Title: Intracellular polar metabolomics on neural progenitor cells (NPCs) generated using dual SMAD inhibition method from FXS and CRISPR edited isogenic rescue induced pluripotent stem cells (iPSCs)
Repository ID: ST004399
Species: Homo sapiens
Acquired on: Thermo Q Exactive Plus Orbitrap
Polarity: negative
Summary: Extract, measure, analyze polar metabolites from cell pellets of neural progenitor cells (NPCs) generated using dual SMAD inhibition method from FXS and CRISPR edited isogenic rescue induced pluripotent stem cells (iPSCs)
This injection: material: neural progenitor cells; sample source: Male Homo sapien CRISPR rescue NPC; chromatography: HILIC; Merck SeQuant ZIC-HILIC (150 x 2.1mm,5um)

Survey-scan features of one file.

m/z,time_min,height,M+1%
230.104,7.12,1.5e5,-
142.040,7.12,1.3e5,-
162.030,7.12,1.3e5,-
74.992,7.12,1.1e5,-
182.046,7.12,1.0e5,-
175.024,7.12,9.7e4,-
227.068,7.12,8.0e4,-
153.066,7.12,7.7e4,-
251.105,7.12,7.6e4,-
218.068,7.12,7.3e4,-
100.003,7.12,7.0e4,-
238.073,7.12,6.9e4,-
148.990,7.14,1.8e5,-
95.013,7.14,1.4e5,-
403.556,7.14,9.5e4,-
94.950,7.14,7.2e4,-
165.018,7.17,1.6e5,-
290.088,7.17,1.4e5,-
169.051,7.17,1.4e5,-
367.105,7.17,9.4e4,14
239.003,7.17,8.1e4,-
252.100,7.17,7.8e4,-
114.027,7.17,7.7e4,-
187.073,7.17,7.2e4,-
315.094,7.17,6.7e4,-
133.051,7.19,6.8e5,-
80.915,7.19,6.5e5,-
93.033,7.19,5.3e5,-
108.019,7.19,5.3e5,-
82.040,7.19,5.0e5,-
110.035,7.19,3.6e5,-
90.970,7.19,3.0e5,-
173.082,7.19,2.9e5,-
138.066,7.19,2.6e5,-
116.024,7.19,2.3e5,-
164.046,7.19,2.0e5,-
160.062,7.19,2.0e5,-
134.071,7.19,1.9e5,-
152.045,7.19,1.8e5,-
119.060,7.19,1.7e5,-
96.055,7.19,1.6e5,-
243.062,7.19,1.5e5,5
162.077,7.19,1.4e5,-
113.034,7.19,1.2e5,-
386.973,7.19,1.2e5,20
104.024,7.19,1.1e5,-
215.056,7.19,9.2e4,-
308.995,7.19,8.2e4,-
180.077,7.19,7.8e4,-
215.093,7.19,7.7e4,-
323.079,7.19,7.7e4,-
174.041,7.19,7.0e4,-
94.040,7.19,6.9e4,-
123.901,7.21,1.5e5,-
94.983,7.24,1.5e5,-
218.033,7.24,1.0e5,-
139.039,7.24,9.0e4,-
132.038,7.26,6.5e4,-
297.823,7.27,1.1e5,-
299.820,7.27,7.4e4,-
257.819,7.28,4.6e5,-
255.822,7.28,4.5e5,-
258.982,7.28,2.0e5,-
259.816,7.28,1.8e5,-
260.980,7.28,1.8e5,-
270.946,7.28,9.8e4,-
272.944,7.29,1.0e5,-
332.859,7.31,2.4e5,12
330.862,7.31,1.8e5,19
254.882,7.33,5.6e5,-
167.835,7.33,2.3e5,-
112.987,7.33,1.3e5,-
158.035,7.33,1.1e5,-
158.071,7.33,9.2e4,-
257.939,7.33,8.8e4,-
213.078,7.33,7.5e4,-
199.804,7.36,6.3e5,-
252.884,7.36,5.0e5,-
175.062,7.36,4.8e5,-
226.012,7.36,3.5e5,3
177.077,7.36,2.9e5,-
201.077,7.36,2.4e5,-
201.801,7.36,1.8e5,-
161.082,7.36,1.8e5,-
200.093,7.36,1.7e5,-
191.056,7.36,1.5e5,-
188.057,7.36,1.5e5,-
191.093,7.36,1.4e5,-
205.072,7.36,1.3e5,-
361.007,7.36,1.3e5,15
203.093,7.36,1.3e5,-
156.056,7.36,1.2e5,-
211.001,7.36,1.1e5,-
199.062,7.36,1.1e5,-
204.088,7.36,1.1e5,-
210.982,7.36,1.1e5,-
211.073,7.36,1.0e5,-
155.910,7.36,9.4e4,-
378.098,7.36,9.3e4,18
267.100,7.36,8.6e4,-
